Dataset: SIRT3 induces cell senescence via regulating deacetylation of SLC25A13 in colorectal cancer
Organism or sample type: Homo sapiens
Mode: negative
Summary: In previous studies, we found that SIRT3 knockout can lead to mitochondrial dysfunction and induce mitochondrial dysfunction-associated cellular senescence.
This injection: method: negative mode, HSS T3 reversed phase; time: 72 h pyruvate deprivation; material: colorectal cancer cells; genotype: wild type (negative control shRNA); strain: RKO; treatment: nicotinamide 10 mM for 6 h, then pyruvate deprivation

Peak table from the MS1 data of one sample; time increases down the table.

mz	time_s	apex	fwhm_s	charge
187.132	663	3.7e5	8	-
555.271	663	2.9e5	73	-
146.921	663	1.8e5	36	-
466.292	664	1.8e6	22	-
562.222	664	4.4e5	23	-
494.287	664	3.5e5	11	-
582.281	664	2.3e5	93	-
131.035	664	1.8e5	7	-
610.227	664	1.7e5	9	-
538.349	664	1.7e5	15	-
489.175	664	1.6e5	5	-
270.206	665	1.8e6	6	1
597.302	665	1.1e6	101	-
470.287	665	3.3e5	4	-
582.339	665	2.3e5	20	-
462.331	665	2.3e5	15	-
422.230	666	1.5e6	5	1
286.128	666	1.5e6	5	-
464.301	666	1.3e6	22	1
99.007	666	8.7e5	7	-
285.206	666	2.7e5	39	-
490.328	666	2.2e5	44	-
133.012	666	1.7e5	10	-
528.271	667	6.4e5	79	-
467.295	667	4.6e5	22	-
445.185	667	4.2e5	6	-
523.285	667	4.0e5	60	-
855.656	667	2.7e5	55	-
462.264	667	2.6e5	21	-
360.274	667	2.6e5	8	-
568.265	667	2.3e5	33	-
563.224	667	1.9e5	19	-
537.318	667	1.7e5	17	-
491.190	668	1.3e6	7	-
569.364	668	7.5e5	27	-
468.271	668	6.9e5	5	-
166.049	668	3.7e5	15	-
604.371	668	2.8e5	17	-
193.085	669	3.6e5	5	-
149.059	669	1.9e5	5	-
888.620	669	1.7e5	51	-
187.940	669	1.7e5	6	-
473.180	670	6.4e5	7	1
331.248	670	6.1e5	5	-
983.643	670	5.9e5	17	1
448.305	670	3.5e5	4	-
505.311	670	3.2e5	41	-
531.288	670	2.8e5	17	-
255.105	670	2.5e5	54	-
553.361	670	2.1e5	14	-
121.039	670	1.6e5	23	-
687.540	671	2.8e5	52	-
584.337	671	2.5e5	19	-
89.924	671	2.3e5	47	-
502.292	671	2.2e5	57	-
584.297	671	2.0e5	48	-
283.227	671	1.9e5	28	-
165.054	671	1.7e5	9	-
130.085	671	1.7e5	14	-
446.230	672	5.2e5	6	-
726.541	672	3.4e5	46	-
873.564	672	1.6e5	6	-
241.143	673	8.5e5	5	-
282.206	673	7.7e5	5	-
469.363	673	4.4e5	5	-
552.271	673	3.3e5	87	-
511.303	673	3.3e5	64	-
303.144	673	1.7e5	5	-
534.281	674	7.5e5	6	-
554.287	674	3.2e5	62	-
610.369	674	2.1e5	15	-
242.175	674	1.9e5	20	-
504.308	675	1.0e6	41	-
214.133	675	8.1e5	8	-
227.127	675	8.0e5	5	-
299.149	675	4.7e5	6	-
566.307	675	3.5e5	15	-
507.291	675	2.8e5	12	-
91.028	675	2.5e5	26	-
140.045	675	1.9e5	24	-
491.190	676	1.9e6	5	1
556.315	676	1.3e6	19	-
583.334	676	1.0e6	18	-
313.237	676	8.1e5	7	-
321.131	676	6.8e5	5	-
616.360	676	5.7e5	19	1
494.251	676	3.9e5	31	-
714.274	676	3.3e5	19	-
435.250	676	2.8e5	49	-
856.659	676	2.1e5	7	-
83.063	676	1.9e5	48	-
638.274	677	1.0e6	19	1
621.302	677	4.6e5	63	1
481.255	677	4.1e5	87	-
746.496	677	3.1e5	52	-
775.592	677	2.7e5	46	-
327.179	677	2.7e5	82	-
484.274	677	2.5e5	49	-
761.513	677	2.0e5	79	-
634.331	678	1.8e6	19	1
763.565	678	6.3e5	72	-
829.576	678	5.9e5	62	-
546.283	678	4.6e5	6	-
807.583	678	4.5e5	40	-
558.311	678	4.4e5	16	-
812.577	678	2.5e5	33	-
816.609	678	1.8e5	41	-
141.587	678	1.7e5	12	-
819.552	678	1.6e5	12	-
213.112	678	1.6e5	26	-
497.346	679	6.5e5	5	-
825.544	679	3.4e5	60	-
851.560	679	3.0e5	27	-
829.640	679	2.5e5	45	-
434.175	679	2.4e5	22	-
215.164	679	2.3e5	19	-
765.580	679	2.1e5	49	-
750.572	679	2.1e5	31	-
173.117	679	1.8e5	19	-
187.060	679	1.7e5	11	-
736.513	679	1.6e5	17	-
788.578	680	7.0e5	67	-
353.047	680	6.4e5	4	-
187.132	680	6.3e5	5	-
815.552	680	2.9e5	64	-
773.578	680	1.6e5	8	-
791.559	681	2.3e5	66	-
496.303	682	1.7e6	5	1
788.540	682	1.3e6	64	1
762.562	682	1.2e6	68	-
832.596	682	8.7e5	72	-
257.175	682	3.6e5	5	-
89.175	682	2.2e5	68	-
870.543	682	2.0e5	43	-
453.178	682	2.0e5	21	-
259.154	682	1.9e5	8	-
509.286	683	1.8e6	97	-
719.532	683	1.7e6	70	-
749.513	683	1.6e6	68	-
619.286	683	1.5e6	70	-
544.304	683	1.5e6	7	1
828.572	683	1.2e6	68	-
483.271	683	9.0e5	85	-
525.337	683	8.9e5	18	-
852.572	683	6.9e5	76	1
751.528	683	6.6e5	50	-
586.343	683	6.0e5	5	-
798.526	683	5.2e5	46	-
89.399	683	4.7e5	69	-
526.292	683	4.3e5	36	1
415.316	683	3.9e5	4	-
283.136	683	3.9e5	43	-
83.064	683	3.5e5	60	-
86.284	683	2.8e5	80	-
560.297	683	2.5e5	8	-
89.397	683	2.4e5	70	-
795.548	683	2.2e5	10	-
667.187	683	2.1e5	14	-
89.510	683	2.1e5	33	-
92.289	683	2.0e5	44	-
844.527	683	2.0e5	53	-
494.323	683	1.7e5	10	-
309.170	683	1.6e5	4	-
335.221	683	1.5e5	13	-
826.557	684	1.3e6	63	-
790.593	684	9.3e5	69	1
824.541	684	5.5e5	67	-
452.313	684	4.2e5	17	-
260.915	684	1.8e5	27	-
792.570	684	1.8e5	18	-
537.318	684	1.7e5	9	-
850.556	685	4.9e5	64	-
821.566	685	3.0e5	75	1
816.571	685	1.8e5	58	-
698.510	685	1.7e5	49	-
750.524	686	1.4e6	62	-
749.568	686	1.0e6	66	-
620.289	686	4.9e5	66	-
305.247	686	3.5e5	24	-
780.563	686	3.5e5	41	-
528.307	686	3.1e5	39	-
86.060	686	2.0e5	51	-
761.547	686	1.9e5	61	-
201.148	686	1.7e5	8	-
873.562	686	1.7e5	18	-
360.274	687	1.0e6	5	-
720.535	687	7.9e5	67	1
789.581	687	3.6e5	57	-
818.588	687	2.6e5	47	1
529.275	687	2.4e5	50	-
842.513	687	2.0e5	31	-
814.557	687	2.0e5	69	-
712.489	687	1.9e5	37	-
856.603	687	1.8e5	46	-
184.914	687	1.8e5	31	-
762.526	688	1.0e6	66	1
827.560	688	6.4e5	76	-
506.287	688	5.7e5	89	-
772.510	688	4.3e5	54	-
752.532	688	1.9e5	42	-
